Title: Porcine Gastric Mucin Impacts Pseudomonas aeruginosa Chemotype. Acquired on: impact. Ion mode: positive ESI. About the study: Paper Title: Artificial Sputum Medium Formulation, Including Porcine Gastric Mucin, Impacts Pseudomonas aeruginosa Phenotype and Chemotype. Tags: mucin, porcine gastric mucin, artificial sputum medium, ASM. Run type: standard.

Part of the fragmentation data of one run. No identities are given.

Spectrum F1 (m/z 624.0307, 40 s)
mz=289.944 int=12; mz=331.952 int=11; mz=333.954 int=11; mz=393.970 int=23; mz=413.977 int=23; mz=415.973 int=12; mz=455.987 int=24; mz=457.986 int=10; mz=475.992 int=23; mz=477.990 int=38; mz=540.006 int=127; mz=558.014 int=32; mz=622.030 int=999; mz=624.031 int=26

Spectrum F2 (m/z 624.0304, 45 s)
mz=289.943 int=11; mz=331.954 int=19; mz=393.969 int=19; mz=413.973 int=15; mz=415.973 int=16; mz=455.986 int=24; mz=475.990 int=20; mz=477.987 int=46; mz=540.005 int=126; mz=541.008 int=13; mz=558.017 int=31; mz=622.029 int=999; mz=624.031 int=25

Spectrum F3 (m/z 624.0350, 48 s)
mz=331.955 int=11; mz=393.972 int=20; mz=413.976 int=17; mz=415.971 int=14; mz=455.989 int=19; mz=457.982 int=10; mz=475.990 int=28; mz=477.988 int=34; mz=540.006 int=119; mz=541.010 int=15; mz=558.015 int=27; mz=622.029 int=999; mz=624.033 int=25

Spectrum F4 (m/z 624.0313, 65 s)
mz=393.970 int=23; mz=413.976 int=13; mz=415.969 int=10; mz=455.985 int=18; mz=475.993 int=24; mz=477.988 int=41; mz=540.007 int=109; mz=558.017 int=43; mz=622.029 int=999; mz=624.030 int=15

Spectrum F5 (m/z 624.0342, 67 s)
mz=331.954 int=13; mz=351.959 int=10; mz=393.969 int=27; mz=413.974 int=18; mz=415.972 int=14; mz=455.986 int=21; mz=475.995 int=29; mz=477.986 int=39; mz=540.005 int=100; mz=558.018 int=23; mz=622.029 int=999; mz=624.036 int=20

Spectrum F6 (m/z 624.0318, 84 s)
mz=331.954 int=15; mz=393.968 int=17; mz=413.978 int=16; mz=415.969 int=18; mz=455.985 int=18; mz=475.995 int=17; mz=477.989 int=39; mz=540.005 int=105; mz=558.018 int=26; mz=622.029 int=999; mz=624.033 int=27

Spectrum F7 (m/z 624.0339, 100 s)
mz=331.951 int=12; mz=351.958 int=16; mz=393.972 int=24; mz=413.976 int=12; mz=415.975 int=12; mz=455.985 int=24; mz=475.990 int=24; mz=477.989 int=39; mz=540.005 int=105; mz=541.010 int=22; mz=558.013 int=32; mz=622.028 int=999; mz=624.034 int=17

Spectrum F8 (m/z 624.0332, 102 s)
mz=331.951 int=13; mz=393.969 int=27; mz=413.976 int=14; mz=415.971 int=17; mz=455.985 int=19; mz=475.990 int=23; mz=477.989 int=41; mz=540.005 int=105; mz=541.008 int=17; mz=558.016 int=41; mz=622.029 int=999; mz=624.031 int=24

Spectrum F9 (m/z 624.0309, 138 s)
mz=269.935 int=12; mz=289.943 int=11; mz=331.953 int=11; mz=393.968 int=22; mz=413.975 int=17; mz=415.973 int=14; mz=455.989 int=19; mz=475.990 int=26; mz=477.988 int=46; mz=540.005 int=117; mz=558.014 int=41; mz=622.028 int=999; mz=624.032 int=29

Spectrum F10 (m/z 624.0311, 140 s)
mz=331.953 int=14; mz=393.970 int=31; mz=413.974 int=13; mz=415.970 int=20; mz=455.988 int=25; mz=475.992 int=27; mz=477.990 int=40; mz=540.006 int=107; mz=541.007 int=12; mz=558.017 int=40; mz=622.029 int=999; mz=624.032 int=20

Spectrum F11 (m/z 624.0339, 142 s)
mz=393.973 int=22; mz=415.971 int=17; mz=455.986 int=20; mz=475.993 int=23; mz=477.991 int=31; mz=540.006 int=102; mz=558.016 int=32; mz=622.029 int=999

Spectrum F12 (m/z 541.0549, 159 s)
mz=92.048 int=105; mz=156.012 int=999; mz=211.142 int=45; mz=260.818 int=40; mz=271.029 int=534; mz=296.036 int=51; mz=316.015 int=40; mz=374.760 int=36; mz=407.073 int=60; mz=412.865 int=32; mz=420.974 int=38; mz=450.957 int=47; mz=458.108 int=39

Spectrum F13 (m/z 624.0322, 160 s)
mz=331.953 int=16; mz=393.970 int=27; mz=413.977 int=17; mz=415.973 int=16; mz=455.987 int=14; mz=475.996 int=21; mz=477.989 int=37; mz=540.004 int=115; mz=558.017 int=31; mz=622.029 int=999; mz=624.033 int=24

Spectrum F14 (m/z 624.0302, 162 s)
mz=331.953 int=14; mz=351.960 int=12; mz=393.971 int=24; mz=413.978 int=20; mz=415.972 int=17; mz=455.988 int=26; mz=475.994 int=21; mz=477.988 int=35; mz=540.007 int=109; mz=541.005 int=13; mz=558.018 int=44; mz=622.029 int=999; mz=624.037 int=17

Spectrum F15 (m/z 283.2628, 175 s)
mz=65.037 int=133; mz=80.051 int=133; mz=92.048 int=706; mz=97.063 int=64; mz=101.950 int=116; mz=108.043 int=999; mz=111.113 int=49; mz=121.099 int=51; mz=130.015 int=314; mz=133.965 int=64; mz=139.108 int=54; mz=153.024 int=58; mz=156.010 int=588; mz=160.984 int=46; mz=164.109 int=63; mz=169.085 int=47; mz=181.130 int=65; mz=194.126 int=67; mz=202.870 int=61; mz=270.157 int=46

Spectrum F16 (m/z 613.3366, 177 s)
mz=156.015 int=69; mz=226.128 int=44; mz=277.180 int=59; mz=322.969 int=192; mz=324.974 int=72; mz=325.980 int=66; mz=328.983 int=260; mz=330.979 int=144; mz=334.236 int=64; mz=340.981 int=70; mz=342.980 int=88; mz=355.656 int=57; mz=395.979 int=59; mz=594.989 int=82; mz=613.340 int=999

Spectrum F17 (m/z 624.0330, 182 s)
mz=289.945 int=10; mz=331.954 int=14; mz=351.957 int=17; mz=393.971 int=19; mz=413.975 int=19; mz=415.972 int=17; mz=455.988 int=23; mz=475.991 int=27; mz=477.989 int=44; mz=540.005 int=113; mz=541.009 int=18; mz=558.013 int=33; mz=622.029 int=999; mz=624.033 int=32

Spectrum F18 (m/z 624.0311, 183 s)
mz=331.954 int=10; mz=351.957 int=16; mz=393.970 int=24; mz=413.974 int=11; mz=415.972 int=17; mz=455.985 int=20; mz=457.983 int=10; mz=475.994 int=20; mz=477.987 int=42; mz=540.005 int=101; mz=541.006 int=21; mz=558.015 int=35; mz=622.028 int=999; mz=624.034 int=26

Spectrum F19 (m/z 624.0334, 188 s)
mz=331.954 int=13; mz=393.969 int=25; mz=413.974 int=15; mz=415.973 int=19; mz=455.987 int=17; mz=475.992 int=18; mz=477.990 int=31; mz=540.005 int=100; mz=558.015 int=37; mz=622.029 int=999; mz=624.030 int=24

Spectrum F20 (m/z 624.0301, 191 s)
mz=289.944 int=11; mz=331.951 int=15; mz=351.959 int=10; mz=393.967 int=20; mz=413.973 int=12; mz=415.968 int=14; mz=455.986 int=26; mz=475.995 int=27; mz=477.990 int=40; mz=540.005 int=106; mz=558.016 int=36; mz=622.029 int=999; mz=624.032 int=18

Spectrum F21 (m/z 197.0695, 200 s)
mz=61.038 int=47; mz=84.960 int=121; mz=96.958 int=55; mz=97.994 int=42; mz=109.956 int=102; mz=112.087 int=52; mz=115.977 int=313; mz=117.931 int=47; mz=135.041 int=97; mz=136.109 int=36; mz=141.968 int=85; mz=156.171 int=44; mz=159.968 int=87; mz=169.074 int=177; mz=170.977 int=45; mz=185.042 int=42; mz=194.112 int=63; mz=197.069 int=999

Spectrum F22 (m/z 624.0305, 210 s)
mz=289.941 int=10; mz=331.954 int=20; mz=393.969 int=27; mz=415.970 int=17; mz=455.987 int=21; mz=475.993 int=24; mz=477.987 int=38; mz=540.004 int=108; mz=558.013 int=33; mz=622.029 int=999

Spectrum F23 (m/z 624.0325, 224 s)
mz=331.951 int=16; mz=393.969 int=27; mz=413.975 int=15; mz=415.973 int=16; mz=455.986 int=25; mz=475.993 int=27; mz=477.988 int=32; mz=540.005 int=117; mz=558.016 int=33; mz=622.029 int=999; mz=624.032 int=22

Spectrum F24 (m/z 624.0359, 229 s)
mz=331.953 int=11; mz=393.971 int=17; mz=413.974 int=16; mz=415.972 int=12; mz=455.986 int=14; mz=475.992 int=25; mz=477.990 int=49; mz=540.006 int=103; mz=541.008 int=15; mz=558.015 int=33; mz=622.029 int=999; mz=624.032 int=23

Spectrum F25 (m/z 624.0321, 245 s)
mz=290.927 int=12; mz=331.952 int=17; mz=393.969 int=23; mz=413.976 int=13; mz=415.973 int=11; mz=455.987 int=23; mz=457.985 int=10; mz=475.994 int=26; mz=477.988 int=50; mz=540.006 int=109; mz=558.015 int=38; mz=622.029 int=999; mz=624.034 int=22

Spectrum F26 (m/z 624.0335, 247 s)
mz=331.953 int=10; mz=393.968 int=21; mz=413.977 int=17; mz=415.973 int=13; mz=455.986 int=16; mz=475.992 int=22; mz=477.988 int=40; mz=540.004 int=102; mz=558.016 int=42; mz=622.028 int=999; mz=624.034 int=23

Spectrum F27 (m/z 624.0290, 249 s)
mz=269.933 int=11; mz=331.952 int=15; mz=393.970 int=34; mz=413.976 int=18; mz=415.974 int=13; mz=455.983 int=18; mz=475.994 int=33; mz=477.989 int=53; mz=540.005 int=117; mz=558.014 int=34; mz=622.030 int=999; mz=624.030 int=21

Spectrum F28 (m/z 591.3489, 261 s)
mz=105.069 int=16; mz=117.067 int=20; mz=155.086 int=10; mz=191.084 int=16; mz=233.132 int=134; mz=278.190 int=999; mz=279.193 int=230

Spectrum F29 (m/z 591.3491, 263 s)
mz=91.053 int=22; mz=117.067 int=30; mz=191.085 int=11; mz=233.131 int=126; mz=278.190 int=999; mz=279.193 int=209; mz=280.197 int=23

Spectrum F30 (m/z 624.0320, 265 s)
mz=269.937 int=12; mz=331.952 int=18; mz=351.959 int=11; mz=393.971 int=22; mz=413.975 int=14; mz=415.973 int=11; mz=455.988 int=16; mz=475.990 int=14; mz=477.988 int=46; mz=540.004 int=123; mz=558.017 int=35; mz=622.029 int=999; mz=624.033 int=27

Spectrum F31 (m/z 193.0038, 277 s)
mz=82.943 int=333; mz=97.990 int=999; mz=107.049 int=313; mz=107.959 int=522; mz=116.929 int=300; mz=135.043 int=679; mz=145.079 int=327; mz=151.108 int=281; mz=152.936 int=215; mz=169.074 int=783; mz=191.116 int=327

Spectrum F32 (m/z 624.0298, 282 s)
mz=331.953 int=14; mz=351.958 int=11; mz=393.970 int=25; mz=413.977 int=15; mz=415.974 int=15; mz=455.986 int=19; mz=475.993 int=21; mz=477.988 int=36; mz=540.006 int=105; mz=541.009 int=13; mz=558.014 int=31; mz=622.029 int=999; mz=624.030 int=22

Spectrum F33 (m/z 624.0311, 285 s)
mz=331.952 int=12; mz=393.971 int=30; mz=413.977 int=18; mz=415.971 int=13; mz=455.987 int=19; mz=475.990 int=22; mz=477.989 int=35; mz=540.005 int=119; mz=558.016 int=28; mz=622.029 int=999

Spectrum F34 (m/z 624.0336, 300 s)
mz=393.972 int=24; mz=413.974 int=14; mz=415.976 int=12; mz=455.987 int=24; mz=475.994 int=27; mz=477.989 int=33; mz=540.005 int=103; mz=541.007 int=18; mz=558.019 int=38; mz=622.029 int=999; mz=624.032 int=28

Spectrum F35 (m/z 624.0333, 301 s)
mz=351.960 int=11; mz=393.971 int=22; mz=413.978 int=13; mz=415.971 int=14; mz=455.987 int=19; mz=475.994 int=26; mz=477.987 int=28; mz=540.004 int=115; mz=558.014 int=39; mz=622.028 int=999; mz=624.031 int=19

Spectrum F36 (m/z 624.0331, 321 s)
mz=311.946 int=11; mz=331.953 int=19; mz=351.959 int=15; mz=393.971 int=24; mz=413.976 int=17; mz=415.975 int=11; mz=455.988 int=22; mz=457.985 int=12; mz=475.994 int=34; mz=477.988 int=51; mz=540.006 int=120; mz=541.011 int=13; mz=558.013 int=38; mz=622.029 int=999; mz=624.036 int=21

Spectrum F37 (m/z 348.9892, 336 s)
mz=98.984 int=73; mz=109.062 int=41; mz=136.970 int=57; mz=146.072 int=37; mz=158.907 int=43; mz=184.114 int=40; mz=199.084 int=44; mz=212.105 int=131; mz=240.067 int=93; mz=243.122 int=40; mz=253.109 int=33; mz=268.096 int=999; mz=280.065 int=709; mz=295.205 int=33; mz=298.074 int=93; mz=305.081 int=319; mz=314.086 int=98; mz=319.093 int=143; mz=324.055 int=93; mz=328.102 int=71; mz=333.111 int=294; mz=334.114 int=67

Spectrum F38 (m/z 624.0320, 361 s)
mz=331.952 int=12; mz=351.958 int=14; mz=353.952 int=12; mz=393.969 int=32; mz=413.976 int=17; mz=415.974 int=12; mz=455.988 int=26; mz=475.992 int=27; mz=477.990 int=35; mz=540.006 int=127; mz=558.017 int=34; mz=622.029 int=999; mz=624.033 int=31

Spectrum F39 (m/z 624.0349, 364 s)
mz=331.954 int=13; mz=351.961 int=10; mz=393.970 int=19; mz=413.977 int=22; mz=415.971 int=16; mz=455.988 int=20; mz=457.984 int=10; mz=475.990 int=19; mz=477.988 int=40; mz=540.005 int=102; mz=558.013 int=30; mz=622.029 int=999

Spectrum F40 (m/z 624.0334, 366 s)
mz=351.960 int=10; mz=393.970 int=27; mz=413.976 int=19; mz=415.971 int=18; mz=455.989 int=20; mz=475.991 int=25; mz=477.988 int=45; mz=540.006 int=116; mz=558.017 int=34; mz=622.030 int=999; mz=624.034 int=23

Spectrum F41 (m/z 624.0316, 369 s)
mz=289.943 int=10; mz=393.970 int=23; mz=413.976 int=18; mz=415.971 int=22; mz=455.987 int=21; mz=475.993 int=24; mz=477.989 int=47; mz=540.007 int=111; mz=558.015 int=45; mz=622.029 int=999; mz=624.031 int=22

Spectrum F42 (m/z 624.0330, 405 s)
mz=393.970 int=21; mz=413.976 int=19; mz=415.970 int=17; mz=455.984 int=29; mz=475.993 int=29; mz=477.989 int=50; mz=540.005 int=102; mz=558.015 int=28; mz=622.029 int=999; mz=624.031 int=15

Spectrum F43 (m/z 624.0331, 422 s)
mz=331.953 int=17; mz=351.958 int=11; mz=393.968 int=21; mz=413.975 int=20; mz=455.986 int=25; mz=475.990 int=29; mz=477.989 int=47; mz=540.005 int=117; mz=558.020 int=35; mz=622.029 int=999; mz=624.028 int=31

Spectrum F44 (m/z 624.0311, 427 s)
mz=125.992 int=11; mz=269.936 int=10; mz=289.943 int=13; mz=351.959 int=13; mz=393.970 int=22; mz=413.976 int=14; mz=415.971 int=16; mz=455.989 int=15; mz=475.996 int=21; mz=477.989 int=51; mz=540.006 int=113; mz=541.008 int=11; mz=558.017 int=32; mz=622.029 int=999; mz=624.031 int=25

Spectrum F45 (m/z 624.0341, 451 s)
mz=289.942 int=16; mz=331.952 int=13; mz=351.961 int=12; mz=353.955 int=11; mz=393.971 int=30; mz=413.975 int=18; mz=415.971 int=14; mz=455.986 int=19; mz=475.992 int=29; mz=477.988 int=42; mz=540.006 int=110; mz=558.013 int=34; mz=622.030 int=999; mz=624.037 int=20

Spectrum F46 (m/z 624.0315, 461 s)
mz=269.938 int=11; mz=331.951 int=17; mz=351.964 int=11; mz=393.968 int=20; mz=395.966 int=10; mz=413.976 int=17; mz=455.986 int=23; mz=475.992 int=19; mz=477.988 int=31; mz=540.006 int=100; mz=558.016 int=44; mz=622.030 int=999; mz=624.031 int=30

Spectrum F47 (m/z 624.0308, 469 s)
mz=289.944 int=15; mz=351.961 int=10; mz=393.971 int=23; mz=395.959 int=10; mz=413.977 int=22; mz=415.973 int=14; mz=455.990 int=21; mz=475.992 int=24; mz=477.988 int=53; mz=540.007 int=107; mz=558.015 int=45; mz=622.029 int=999; mz=624.029 int=27

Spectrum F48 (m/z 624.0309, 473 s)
mz=331.952 int=12; mz=393.968 int=21; mz=413.975 int=25; mz=415.970 int=18; mz=455.986 int=26; mz=475.995 int=21; mz=477.987 int=47; mz=540.005 int=115; mz=558.014 int=29; mz=622.029 int=999; mz=624.035 int=25

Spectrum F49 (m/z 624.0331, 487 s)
mz=331.951 int=17; mz=351.960 int=10; mz=393.971 int=30; mz=413.978 int=21; mz=415.968 int=20; mz=455.989 int=25; mz=475.992 int=30; mz=477.989 int=69; mz=540.005 int=107; mz=541.005 int=15; mz=558.013 int=35; mz=622.028 int=999; mz=624.032 int=31

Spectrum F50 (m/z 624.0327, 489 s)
mz=331.949 int=19; mz=393.972 int=25; mz=413.977 int=18; mz=415.970 int=11; mz=455.985 int=25; mz=475.993 int=17; mz=477.990 int=35; mz=540.007 int=121; mz=541.010 int=16; mz=558.015 int=36; mz=622.029 int=999; mz=624.031 int=31

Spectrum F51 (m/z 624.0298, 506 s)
mz=331.952 int=17; mz=393.971 int=34; mz=415.978 int=13; mz=455.988 int=20; mz=475.995 int=20; mz=477.991 int=38; mz=540.007 int=123; mz=558.016 int=37; mz=622.029 int=999; mz=624.034 int=19
